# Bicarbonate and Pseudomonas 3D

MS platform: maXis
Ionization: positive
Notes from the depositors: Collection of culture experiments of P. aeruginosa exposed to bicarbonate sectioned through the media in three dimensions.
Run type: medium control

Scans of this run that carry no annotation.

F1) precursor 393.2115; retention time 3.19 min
393.2084 999
214.1217 189
170.9873 176
247.1950 148
342.1966 148
201.0038 146
235.1105 146
155.0876 141
110.0719 135
139.0502 135

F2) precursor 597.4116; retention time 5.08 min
412.2814 999
505.2666 275
337.2509 273
227.1420 267
414.2816 259
430.2997 239
504.2617 235
412.3303 208
209.1257 206
227.1774 188

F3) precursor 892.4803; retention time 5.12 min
488.2954 999
489.2983 351
489.3405 216
447.9966 123
504.2780 110
230.1321 108
466.3247 105
431.3001 104
427.1748 101
490.2963 101

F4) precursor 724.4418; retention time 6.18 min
437.1940 999
438.1965 588
453.1723 195
319.1771 140
267.2379 131
280.1947 127
437.2754 125
81.0320 119
454.1832 118
401.9254 112

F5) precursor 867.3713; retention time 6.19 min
453.1683 999
454.1700 299
437.1941 161
455.1705 138
184.0746 58
547.0469 58
316.2043 52
475.4287 50
409.7099 49
119.0810 48

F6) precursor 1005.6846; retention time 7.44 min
524.3705 999
525.3743 322
526.2898 215
184.0726 119
526.3762 107
482.3363 92
590.6089 71
527.3026 70
367.7499 68
483.3372 62

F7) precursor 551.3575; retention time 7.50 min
551.3561 999
184.0737 367
219.0773 205
321.2469 194
192.1413 185
301.1400 182
255.1270 164
124.9966 162
125.0121 153
367.3150 153

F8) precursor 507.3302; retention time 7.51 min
507.3289 999
162.0509 140
118.0873 133
341.3142 126
124.0892 118
267.1271 118
445.2573 116
79.0525 109
271.0793 108
491.3671 108

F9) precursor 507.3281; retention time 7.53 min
507.3289 999
381.1897 102
368.3270 94
421.2211 94
84.0808 85
232.1026 80
319.2196 80
487.2430 80
112.0491 78
365.1470 78

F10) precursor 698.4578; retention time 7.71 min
184.0735 999
185.0758 421
664.4487 188
347.2563 186
439.3313 168
600.3926 166
123.1190 152
343.2193 150
342.1190 148
159.0240 142

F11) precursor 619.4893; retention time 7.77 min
321.2419 999
322.2442 230
319.2245 110
323.2448 88
321.2000 70
102.0639 60
325.1712 59
479.3812 59
320.1473 57
366.2951 55

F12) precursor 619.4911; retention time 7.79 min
321.2409 999
322.2435 174
319.2292 142
184.0729 140
335.2528 124
142.9495 122
333.2395 100
320.2274 85
367.3265 83
322.2785 71

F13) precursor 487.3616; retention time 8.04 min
487.3601 999
184.9790 98
388.0468 98
86.0922 94
301.1492 91
373.6666 90
124.0871 88
131.0827 87
220.0464 87
140.0670 85

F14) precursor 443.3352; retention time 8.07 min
443.3343 999
188.0686 127
123.0816 124
279.1374 102
109.1058 101
107.0845 96
172.9945 96
105.0659 93
142.9557 93
148.0567 92

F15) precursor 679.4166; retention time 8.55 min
679.4172 999
184.0723 285
138.0534 138
352.2521 106
379.2808 100
351.2486 91
337.2611 82
536.5114 81
349.2789 80
361.2714 74

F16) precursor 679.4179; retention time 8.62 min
679.4177 999
184.0740 183
267.1206 43
185.0782 39
677.4071 38
264.2672 35
164.9382 34
315.2431 28
204.0899 28
313.2697 27

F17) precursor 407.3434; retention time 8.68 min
407.3416 999
182.0872 198
184.0760 173
135.1145 103
264.2675 102
185.0844 90
93.0788 82
107.0824 80
277.1746 79
352.1593 79

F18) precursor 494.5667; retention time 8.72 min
494.5694 999
315.2756 101
105.0701 97
371.2464 93
327.8654 91
219.1070 86
264.2632 86
169.9155 82
242.2847 81
184.0713 78

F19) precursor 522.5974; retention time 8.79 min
522.5951 999
255.2481 124
286.3132 117
272.2561 113
351.2504 110
278.2252 105
223.2103 97
349.7357 95
389.2466 94
310.3536 92

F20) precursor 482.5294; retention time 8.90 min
482.5310 999
254.2837 258
464.5120 154
226.2507 128
282.3162 119
236.1266 102
215.0493 83
258.2795 78
142.9448 67
240.2637 66

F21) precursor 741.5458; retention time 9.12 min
599.5035 999
600.5034 570
558.4796 377
184.0730 363
313.2775 316
741.5518 313
682.4731 297
282.2814 286
683.4772 200
121.9045 159

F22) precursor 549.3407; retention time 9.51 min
549.3395 999
225.0764 543
489.3180 497
207.0652 471
411.3795 376
123.1155 252
377.1915 247
167.0745 208
189.0552 204
161.0625 191

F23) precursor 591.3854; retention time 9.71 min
591.3866 999
184.0735 316
480.2580 269
335.2632 212
195.1231 207
256.1758 194
283.2587 184
177.0892 176
461.2537 173
552.3218 171

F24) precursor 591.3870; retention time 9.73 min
591.3851 999
480.2658 127
479.2652 119
184.0764 110
589.4346 100
481.2759 99
166.0960 87
111.1145 83
126.0947 81
97.0755 80

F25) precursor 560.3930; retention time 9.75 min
560.3911 999
558.3798 345
197.0810 314
236.1301 215
500.3752 200
448.2672 182
254.1357 177
388.2483 164
206.1172 140
132.1024 131

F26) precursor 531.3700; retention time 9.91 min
361.1930 999
417.2547 661
362.1961 381
305.1320 284
418.2548 235
473.3184 213
249.0610 82
138.1070 75
474.3205 70
163.1179 67

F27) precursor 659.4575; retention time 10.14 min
659.4634 999
268.2946 225
124.0837 209
577.4489 192
393.2996 172
313.1994 163
453.3470 163
530.5005 163
220.0934 154
291.2281 151

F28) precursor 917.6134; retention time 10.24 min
527.3033 999
528.3041 815
637.3023 691
415.1750 572
581.2386 512
471.2364 452
693.3690 419
749.4208 334
582.2455 297
676.3570 297

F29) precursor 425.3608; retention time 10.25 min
425.3597 999
93.0692 71
254.2961 71
133.1094 69
101.0681 64
135.1191 64
122.1021 63
423.1359 62
423.4099 62
161.1336 61

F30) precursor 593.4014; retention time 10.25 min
593.4013 999
591.3876 884
213.0747 684
479.2722 309
310.3112 305
193.0482 192
468.6864 156
481.2703 149
185.0750 147
584.9118 143

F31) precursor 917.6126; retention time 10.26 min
415.1747 999
471.2374 665
527.3030 591
563.2244 408
528.3008 368
581.2382 368
582.2339 307
675.3444 305
749.4430 299
638.3085 273

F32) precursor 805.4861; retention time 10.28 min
184.0732 999
415.1756 375
471.2329 360
527.2889 268
185.0820 258
731.4198 226
803.6959 202
528.2983 200
215.1493 173
563.2334 170

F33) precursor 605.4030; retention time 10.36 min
605.4021 999
493.2778 231
225.0748 220
322.1667 141
207.0819 128
377.1954 123
184.0748 105
603.3931 104
559.4237 101
433.2572 95

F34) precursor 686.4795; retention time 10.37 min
251.0913 999
269.1036 904
308.1500 413
325.1654 330
205.0852 250
628.4485 196
290.1391 178
187.0773 162
233.0867 156
270.1054 153

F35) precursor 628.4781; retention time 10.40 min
225.0747 999
281.1373 199
625.4450 177
333.2619 164
149.0651 158
165.1176 153
353.3440 145
207.9998 142
460.3166 136
299.1526 131

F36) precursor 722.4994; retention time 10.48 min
607.3893 999
685.4333 737
663.4522 599
551.3354 527
608.3895 499
664.4542 473
552.3381 300
577.5065 258
495.2628 237
666.4764 192

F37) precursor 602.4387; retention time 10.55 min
602.4422 999
490.3118 743
207.0637 632
225.0781 630
376.1803 340
600.4269 307
493.2763 222
181.0900 207
264.2728 178
52.9775 174

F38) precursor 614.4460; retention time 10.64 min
614.4397 999
502.3094 281
118.0845 175
390.1892 161
165.0901 154
177.1659 107
277.1843 101
610.5560 99
98.9924 98
117.0892 98

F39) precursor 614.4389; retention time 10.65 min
614.4396 999
502.3138 570
503.3174 186
612.3499 88
118.0847 81
558.3721 74
181.0510 72
121.0636 70
503.6791 70
95.0820 69

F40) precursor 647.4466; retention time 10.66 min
647.4474 999
536.3252 363
535.3234 305
123.1166 158
113.1308 145
228.1217 129
241.1220 129
645.4983 124
152.0866 122
208.0706 122

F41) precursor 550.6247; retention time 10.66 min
550.6225 999
492.5445 162
282.3130 130
493.5497 88
286.3096 83
282.2775 81
126.0855 80
547.4092 77
175.1516 72
365.3133 70

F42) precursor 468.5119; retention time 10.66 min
468.5101 999
466.5325 302
268.2990 170
214.2578 157
254.2861 157
240.2701 153
205.1589 143
159.1160 141
254.2527 135
244.2714 133

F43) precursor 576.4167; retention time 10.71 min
363.1724 999
536.5760 526
307.1114 388
419.2359 257
251.0462 237
420.2360 226
364.1747 157
475.2907 157
573.4448 143
270.2846 134

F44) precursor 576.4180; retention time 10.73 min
363.1722 999
419.2370 538
536.5792 489
537.5767 429
475.2972 315
307.1106 267
574.5143 216
124.0837 198
364.1740 190
576.4105 174

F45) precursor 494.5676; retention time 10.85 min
494.5678 999
478.5364 46
433.3244 43
242.2839 43
282.3158 32
451.3379 31
254.2853 26
268.2993 25
434.3340 24
405.3238 23

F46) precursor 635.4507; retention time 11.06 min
635.4476 999
633.4350 369
286.3072 279
268.3011 254
523.3267 234
633.5140 180
411.2004 174
521.2936 161
95.0862 139
101.0735 137

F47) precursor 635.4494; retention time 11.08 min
635.4472 999
523.3222 457
633.4313 356
521.3088 282
268.3014 264
368.3846 229
618.6536 158
247.2013 147
632.3608 147
149.0988 139

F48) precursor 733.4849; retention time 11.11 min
733.4860 999
184.0736 799
673.4423 149
235.0970 141
168.1139 131
339.2788 131
161.1259 123
185.0762 121
261.0732 121
280.0898 119

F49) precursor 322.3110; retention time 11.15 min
322.3097 999
97.0515 189
152.1067 96
124.0695 81
167.1029 75
123.0839 70
221.1096 70
107.0899 67
111.0707 65
158.0751 65

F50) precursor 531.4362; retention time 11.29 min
284.2942 999
529.4633 592
531.4346 506
193.1957 486
268.2960 460
429.4532 440
121.0655 408
124.0894 408
304.2935 408
529.5434 401

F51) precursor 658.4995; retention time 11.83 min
225.0757 999
658.5065 561
179.0716 313
207.0626 290
489.3200 214
181.0865 199
549.3458 157
243.0847 153
602.4470 148
197.0757 139

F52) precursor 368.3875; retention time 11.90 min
368.3872 999
107.0907 301
116.0934 270
101.0701 212
149.0258 210
93.0709 207
204.2207 190
95.0802 171
116.1083 171
91.0532 168

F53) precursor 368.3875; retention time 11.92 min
368.3896 999
107.0867 165
124.1226 152
324.3319 138
336.3093 134
133.0980 123
111.0770 119
257.2289 117
309.2269 115
201.9604 113

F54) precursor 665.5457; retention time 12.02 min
276.1245 999
204.1396 391
294.1322 259
205.1438 223
277.1256 161
250.1434 152
174.1307 142
663.4910 140
295.1416 132
202.1294 130

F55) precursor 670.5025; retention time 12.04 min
670.5002 999
558.3760 278
559.3828 125
181.0513 118
446.2461 113
204.1384 97
132.1254 77
560.3858 70
73.9640 69
133.1005 68

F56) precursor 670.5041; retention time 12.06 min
670.5026 999
558.3764 281
181.0502 137
668.3963 121
199.0612 91
559.3816 84
295.1466 83
446.2551 76
205.1420 71
668.5952 64

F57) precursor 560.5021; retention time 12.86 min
560.4977 999
145.0703 145
557.4830 145
558.4797 131
109.0997 124
218.1194 124
207.1259 119
269.1586 114
489.3779 110
276.2325 107

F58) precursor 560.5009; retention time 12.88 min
560.5031 999
135.1147 93
557.5062 93
101.0702 82
175.0164 82
284.2957 79
331.2141 79
308.2244 78
307.1260 77
275.1367 75

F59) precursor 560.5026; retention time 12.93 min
560.5010 999
542.4933 43
334.3988 34
151.1499 32
101.0705 31
383.1921 31
285.2625 30
111.0982 30
486.4329 29
515.4425 29

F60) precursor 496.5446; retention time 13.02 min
494.5650 999
496.5458 570
478.5357 113
254.2835 87
479.5299 63
272.2935 57
269.3018 53
464.5255 49
268.3012 48
293.2262 42

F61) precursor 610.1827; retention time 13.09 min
355.0671 999
356.0678 440
415.0357 435
221.0849 427
299.0613 391
267.0005 336
149.0452 300
489.0609 272
282.3069 270
285.0138 259

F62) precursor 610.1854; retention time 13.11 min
355.0702 999
418.9926 456
356.0721 424
239.0966 330
282.3184 330
357.0678 245
359.0571 195
285.0061 193
149.0458 185
221.0845 185

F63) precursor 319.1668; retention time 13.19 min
319.1672 999
213.1116 258
278.1370 235
317.1208 175
237.1126 148
204.1500 118
78.0379 108
93.0598 108
105.0721 107
238.1109 107
